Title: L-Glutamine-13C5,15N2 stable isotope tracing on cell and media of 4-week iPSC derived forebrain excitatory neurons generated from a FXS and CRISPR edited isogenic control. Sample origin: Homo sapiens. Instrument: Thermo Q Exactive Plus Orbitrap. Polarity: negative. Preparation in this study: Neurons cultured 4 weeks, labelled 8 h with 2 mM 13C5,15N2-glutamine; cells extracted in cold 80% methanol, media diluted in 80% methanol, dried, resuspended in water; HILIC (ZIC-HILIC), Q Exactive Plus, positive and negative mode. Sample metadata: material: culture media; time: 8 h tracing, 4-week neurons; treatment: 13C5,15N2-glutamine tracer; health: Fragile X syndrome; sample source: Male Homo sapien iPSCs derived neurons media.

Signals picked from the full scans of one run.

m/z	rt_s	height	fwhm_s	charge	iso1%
135.030	815	4.6e5	28	-	-
94.003	815	4.5e5	32	-	-
210.078	815	4.3e5	28	-	-
174.078	815	3.9e5	26	-	-
96.055	815	3.9e5	38	-	-
185.083	815	3.9e5	28	-	-
159.030	815	3.8e5	26	-	-
176.046	815	3.8e5	28	-	-
213.089	815	3.8e5	26	-	-
193.072	815	3.7e5	39	-	-
204.089	815	3.7e5	26	-	-
200.094	815	3.7e5	26	-	-
160.062	815	3.6e5	38	-	-
183.067	815	3.5e5	28	-	-
212.094	815	3.5e5	26	-	-
225.089	815	3.4e5	26	-	-
196.062	815	3.3e5	28	-	-
156.056	815	3.3e5	26	-	-
135.019	815	3.3e5	26	-	-
135.067	815	3.3e5	32	-	-
203.093	815	3.3e5	28	-	-
164.082	815	3.2e5	33	-	-
203.057	815	3.1e5	38	-	-
232.084	815	3.1e5	9	1	2
76.003	815	3.1e5	29	-	-
169.051	815	3.1e5	26	-	-
142.040	815	3.0e5	31	-	-
143.036	815	3.0e5	25	-	-
162.030	815	3.0e5	26	-	-
217.073	815	3.0e5	25	-	-
177.041	815	3.0e5	28	-	-
149.035	815	2.9e5	28	-	-
211.073	815	2.9e5	28	-	-
185.046	815	2.9e5	26	-	-
155.036	815	2.9e5	26	-	-
118.004	815	2.9e5	26	-	-
199.073	815	2.9e5	25	-	-
162.078	815	2.9e5	28	-	-
76.987	815	2.9e5	17	-	-
176.057	815	2.9e5	28	-	-
241.084	815	2.8e5	16	-	-
98.035	815	2.7e5	41	-	-
243.100	815	2.7e5	16	-	-
154.061	815	2.7e5	84	-	-
190.062	815	2.6e5	26	-	-
255.100	815	2.6e5	25	-	-
229.084	815	2.5e5	23	-	-
219.089	815	2.4e5	26	-	-
153.030	815	2.4e5	38	-	-
170.046	815	2.3e5	26	-	-
117.045	815	2.3e5	29	-	-
218.068	815	2.2e5	28	-	-
213.078	815	2.2e5	26	-	-
84.019	815	2.2e5	38	-	-
182.047	815	2.2e5	28	-	-
123.030	815	2.2e5	29	-	-
188.094	815	2.2e5	26	-	-
115.014	815	2.2e5	32	-	-
242.105	815	2.2e5	23	-	-
215.094	815	2.2e5	26	-	-
212.057	815	2.2e5	25	-	-
79.029	815	2.1e5	28	-	-
97.003	815	2.0e5	17	-	-
141.030	815	2.0e5	38	-	-
220.084	815	2.0e5	7	-	-
218.104	815	2.0e5	28	-	-
244.084	815	2.0e5	25	-	-
253.085	815	2.0e5	13	-	-
267.100	815	1.9e5	21	1	5
144.019	815	1.9e5	28	-	-
240.089	815	1.9e5	17	-	-
246.100	815	1.9e5	16	-	-
189.041	815	1.7e5	26	-	-
174.041	815	1.7e5	28	-	-
223.074	815	1.7e5	13	-	-
215.068	815	1.6e5	23	-	-
167.057	815	1.6e5	32	-	-
107.024	816	1.4e6	38	-	-
81.044	816	1.2e6	61	-	-
123.055	816	1.2e6	47	-	-
95.024	816	1.1e6	39	-	-
110.035	816	1.0e6	39	-	-
97.039	816	6.7e5	57	-	-
146.071	816	6.3e5	26	-	-
111.055	816	5.6e5	57	-	-
214.073	816	5.6e5	28	-	-
184.062	816	5.2e5	28	-	-
96.008	816	4.5e5	38	-	-
134.071	816	4.2e5	39	-	-
89.013	816	4.0e5	26	-	-
151.050	816	3.8e5	41	-	-
114.019	816	3.6e5	48	-	-
119.060	816	3.4e5	38	-	-
200.057	816	3.3e5	39	-	-
165.077	816	3.3e5	28	-	-
127.050	816	2.9e5	47	-	-
158.072	816	2.6e5	38	-	-
176.082	816	2.4e5	28	-	-
104.024	816	2.3e5	36	-	-
180.077	816	2.2e5	28	-	-
207.088	816	2.1e5	26	-	-
178.073	816	1.8e5	26	-	-
186.067	816	1.7e5	26	-	-
201.089	816	1.7e5	26	-	-
168.041	816	1.6e5	32	-	-
126.030	818	1.9e5	39	-	-
121.028	823	5.8e5	402	-	-
90.970	826	2.4e5	326	-	-
74.992	826	2.1e5	192	-	-
136.051	834	1.3e6	6	-	-
180.957	836	1.7e5	191	-	-
115.075	838	6.6e5	410	-	-
136.051	839	1.3e6	6	-	-
117.020	848	3.4e5	7	-	-
243.100	848	2.2e5	7	-	-
229.084	848	2.0e5	7	-	-
240.089	848	1.6e5	7	-	-
230.068	848	1.6e5	7	-	-
143.035	850	1.8e5	19	-	-
117.020	851	2.6e5	6	-	-
136.051	855	8.7e5	4	-	-
122.035	866	8.5e5	10	-	-
136.051	866	8.1e5	10	-	-
74.992	867	2.0e5	39	-	-
78.958	870	4.3e5	32	-	-
122.035	873	1.1e6	10	1	6
136.051	873	9.1e5	7	-	-
237.091	880	2.6e5	3	1	6
162.066	882	1.4e6	9	1	8
93.008	882	1.3e6	10	-	-
110.035	882	1.3e6	10	-	-
95.024	882	1.3e6	10	-	-
187.062	882	1.2e6	10	-	-
125.035	882	1.2e6	9	-	-
189.078	882	1.2e6	10	1	8
149.046	882	1.1e6	9	-	-
186.078	882	1.1e6	10	-	-
119.024	882	1.1e6	10	-	-
161.046	882	1.1e6	9	-	-
137.035	882	1.1e6	10	-	-
146.035	882	1.1e6	10	-	-
99.019	882	1.0e6	13	-	-
202.073	882	9.8e5	10	-	-
173.046	882	9.8e5	10	-	-
160.051	882	9.7e5	10	-	-
111.019	882	9.6e5	10	-	-
172.062	882	9.0e5	12	-	-
116.024	882	8.9e5	9	-	-
150.030	882	8.4e5	9	-	-
144.056	882	8.4e5	10	-	-
177.077	882	8.2e5	10	-	-
123.019	882	8.2e5	10	-	-
164.046	882	8.1e5	10	-	-
152.046	882	8.0e5	10	-	-
117.020	882	7.4e5	6	-	-
166.061	882	7.3e5	9	-	-
138.066	882	7.0e5	10	-	-
94.003	882	7.0e5	10	-	-
138.030	882	7.0e5	9	-	-
146.071	882	6.8e5	10	-	-
190.073	882	6.7e5	9	-	-
198.078	882	6.7e5	10	-	-
216.089	882	6.5e5	10	-	-
191.057	882	6.5e5	9	-	-
214.073	882	6.4e5	10	-	-
139.050	882	6.4e5	12	-	-
120.019	882	6.3e5	9	-	-
173.083	882	6.2e5	10	-	-
96.008	882	6.2e5	10	-	-
178.062	882	6.2e5	10	-	-
205.073	882	6.2e5	9	-	-
135.055	882	6.1e5	10	-	-
140.046	882	5.9e5	9	-	-
94.029	882	5.9e5	12	-	-
135.030	882	5.8e5	9	-	-
201.078	882	5.8e5	12	-	-
113.035	882	5.8e5	12	-	-
108.056	882	5.8e5	10	-	-
184.062	882	5.7e5	10	-	-
147.030	882	5.6e5	9	-	-
110.024	882	5.6e5	10	-	-
174.067	882	5.2e5	10	-	-
188.057	882	5.1e5	10	-	-
158.046	882	5.1e5	12	-	-
151.050	882	5.0e5	10	-	-
135.019	882	4.7e5	9	-	-
114.019	882	4.7e5	12	-	-
176.046	882	4.6e5	10	-	-
225.089	882	4.4e5	3	-	-
213.089	882	4.4e5	6	-	-
89.013	882	4.4e5	10	-	-
228.089	882	4.4e5	3	-	-
149.035	882	4.3e5	9	-	-
185.083	882	4.3e5	10	-	-
127.050	882	4.3e5	9	-	-
159.030	882	4.3e5	9	-	-
203.093	882	4.3e5	9	-	-
158.035	882	4.2e5	10	-	-
200.057	882	4.2e5	10	-	-
204.089	882	4.2e5	9	-	-
193.072	882	4.2e5	12	-	-
96.055	882	4.1e5	12	-	-
183.067	882	4.1e5	10	-	-
161.082	882	4.0e5	10	-	-
162.078	882	4.0e5	10	-	-
162.030	882	3.9e5	10	-	-
160.062	882	3.9e5	9	-	-
76.003	882	3.9e5	9	-	-
232.084	882	3.8e5	3	-	-
177.041	882	3.7e5	10	-	-
134.071	882	3.7e5	14	-	-
151.062	882	3.7e5	10	-	-
203.057	882	3.7e5	10	-	-
185.046	882	3.6e5	10	-	-
200.094	882	3.6e5	10	-	-
217.073	882	3.6e5	10	-	-
176.057	882	3.6e5	10	-	-
191.093	882	3.5e5	10	-	-
172.051	882	3.5e5	9	-	-
210.078	882	3.5e5	13	-	-
164.082	882	3.5e5	9	-	-
118.004	882	3.5e5	10	-	-
155.035	882	3.4e5	9	-	-
142.040	882	3.4e5	12	-	-
199.062	882	3.4e5	12	-	-
98.035	882	3.4e5	13	-	-
137.046	882	3.4e5	10	-	-
255.100	882	3.4e5	3	-	-
190.062	882	3.4e5	10	-	-
135.067	882	3.4e5	10	-	-
174.078	882	3.3e5	12	-	-
165.077	882	3.3e5	10	-	-
156.056	882	3.3e5	10	-	-
241.084	882	3.3e5	3	-	-
169.051	882	3.3e5	9	-	-
119.060	882	3.2e5	10	-	-
154.061	882	3.2e5	10	-	-
218.068	882	3.2e5	9	-	-
212.094	882	3.2e5	12	-	-
196.062	882	3.1e5	12	-	-
230.105	882	3.1e5	3	-	-
219.088	882	2.9e5	6	-	-
226.073	882	2.9e5	3	-	-
199.073	882	2.9e5	9	-	-
153.030	882	2.9e5	9	-	-
141.030	882	2.8e5	9	-	-
176.082	882	2.8e5	12	-	-
158.072	882	2.8e5	10	-	-
123.030	882	2.8e5	9	-	-
244.084	882	2.8e5	3	-	-
104.024	882	2.8e5	10	-	-
213.078	882	2.8e5	10	-	-
211.073	882	2.7e5	9	-	-
243.100	882	2.7e5	3	-	-
115.029	882	2.6e5	10	-	-
97.003	882	2.6e5	10	-	-
165.041	882	2.6e5	12	-	-
180.077	882	2.6e5	12	-	-
117.045	882	2.6e5	7	-	-
189.041	882	2.6e5	10	-	-
126.030	882	2.6e5	12	-	-
115.014	882	2.5e5	12	-	-
155.045	882	2.5e5	10	-	-
168.041	882	2.5e5	10	-	-
100.003	882	2.5e5	14	-	-
182.047	882	2.5e5	10	-	-
230.068	882	2.5e5	3	-	-
242.105	882	2.4e5	3	-	-
94.040	882	2.4e5	10	-	-
79.029	882	2.4e5	9	-	-
182.057	882	2.4e5	14	-	-
170.046	882	2.3e5	9	-	-
229.084	882	2.3e5	3	-	-
144.019	882	2.3e5	9	-	-
84.019	882	2.3e5	10	-	-
212.058	882	2.3e5	10	-	-
206.068	882	2.2e5	9	-	-
207.088	882	2.2e5	12	-	-
192.077	882	2.2e5	10	-	-
180.041	882	2.1e5	10	-	-
240.089	882	2.1e5	7	-	-
215.094	882	2.1e5	10	-	-
126.019	882	2.1e5	9	-	-
129.030	882	2.1e5	6	-	-
146.046	882	2.0e5	10	-	-
246.100	882	2.0e5	3	-	-
119.035	882	2.0e5	4	-	-
220.084	882	2.0e5	3	-	-
231.089	882	2.0e5	3	-	-
124.014	882	2.0e5	6	-	-
188.094	882	1.9e5	9	-	-
239.105	882	1.9e5	3	-	-
167.045	882	1.9e5	12	-	-
253.085	882	1.8e5	3	-	-
187.073	882	1.8e5	9	-	-
174.041	882	1.8e5	10	-	-
215.057	882	1.8e5	9	-	-
194.057	882	1.8e5	12	-	-
125.071	882	1.8e5	9	-	-
234.100	882	1.8e5	3	-	-
72.992	882	1.7e5	10	-	-
216.052	882	1.7e5	7	-	-
93.045	882	1.7e5	10	-	-
271.095	882	1.7e5	3	-	-
259.095	882	1.7e5	3	-	-
217.084	882	1.7e5	9	-	-
218.104	882	1.7e5	10	-	-
167.057	882	1.7e5	16	-	-
224.094	882	1.7e5	3	-	-
267.100	882	1.6e5	4	-	-
127.014	882	1.6e5	10	-	-
153.066	882	1.6e5	14	-	-
137.071	882	1.6e5	10	-	-
186.067	882	1.6e5	7	-	-
168.077	882	1.6e5	10	-	-
94.992	884	3.8e5	131	-	-
117.020	884	3.4e5	6	-	-
136.051	898	1.2e6	6	-	-
243.100	898	1.6e5	3	-	-
78.958	903	3.6e5	81	-	-
117.020	909	3.4e5	4	-	-
143.035	909	1.8e5	9	-	-
117.020	912	3.4e5	4	-	-
104.024	912	1.6e5	17	-	-
117.020	919	3.2e5	6	-	-
117.019	922	2.8e5	4	-	-
74.992	924	2.0e5	72	-	-
117.020	931	2.6e5	10	-	-
171.067	937	1.0e6	36	-	-
240.089	937	1.9e5	14	-	-
117.019	942	4.1e5	4	-	-
95.024	951	1.0e6	51	-	-
108.056	951	4.3e5	45	-	-
117.020	951	4.1e5	9	-	-
228.089	951	4.1e5	7	-	-
185.083	951	3.2e5	62	-	-
203.093	951	3.1e5	29	-	-
161.082	951	3.1e5	41	-	-
156.056	951	3.0e5	27	-	-
241.084	951	2.3e5	22	-	-
226.073	951	2.3e5	7	-	-
97.003	951	2.3e5	9	-	-
255.100	951	2.2e5	15	-	-
229.084	951	2.1e5	22	-	-
230.068	951	2.1e5	7	-	-
246.100	951	2.0e5	7	-	-
230.105	951	1.9e5	22	-	-
115.014	951	1.9e5	9	-	-
84.019	951	1.9e5	9	-	-
155.035	951	1.8e5	39	-	-
84.027	951	1.7e5	10	-	-
220.084	951	1.7e5	7	-	-
212.057	951	1.6e5	39	-	-
253.085	951	1.6e5	7	1	4
146.046	953	1.6e5	22	-	-
232.084	954	2.3e5	26	-	-
243.100	954	1.9e5	9	-	-
244.084	954	1.8e5	9	-	-
237.089	954	1.7e5	9	1	6
242.105	954	1.7e5	7	-	-
174.041	954	1.7e5	32	-	-
220.084	958	2.1e5	5	-	-
232.084	959	2.8e5	9	-	-
108.019	960	1.4e6	22	-	-
171.067	960	1.3e6	22	-	-
159.067	960	1.3e6	22	1	10
90.008	960	1.2e6	32	-	-
150.066	960	1.2e6	45	-	-
93.008	960	1.2e6	22	-	-
110.035	960	1.2e6	22	-	-
95.024	960	1.1e6	22	-	-
162.066	960	1.1e6	22	-	-
123.055	960	1.1e6	72	-	-
149.046	960	1.0e6	22	-	-
147.067	960	1.0e6	22	-	-
189.078	960	1.0e6	22	-	-
125.035	960	1.0e6	22	-	-
81.044	960	1.0e6	72	-	-
137.035	960	1.0e6	22	-	-
119.024	960	9.6e5	22	-	-
161.046	960	9.5e5	22	-	-
82.040	960	9.4e5	74	-	-
187.062	960	9.4e5	45	-	-
111.019	960	9.4e5	22	-	-
160.051	960	9.2e5	22	-	-
146.035	960	9.1e5	22	-	-
164.046	960	8.4e5	22	-	-
186.078	960	8.3e5	22	-	-
177.077	960	8.3e5	22	-	-
99.019	960	8.1e5	74	-	-
202.073	960	8.1e5	22	-	-
173.046	960	8.1e5	22	-	-
97.039	960	7.5e5	25	-	-
152.046	960	7.5e5	22	-	-
172.062	960	7.3e5	22	-	-
86.023	960	7.3e5	74	-	-
144.056	960	7.1e5	22	-	-
116.024	960	6.8e5	22	-	-
150.030	960	6.8e5	20	-	-
123.019	960	6.7e5	6	-	-
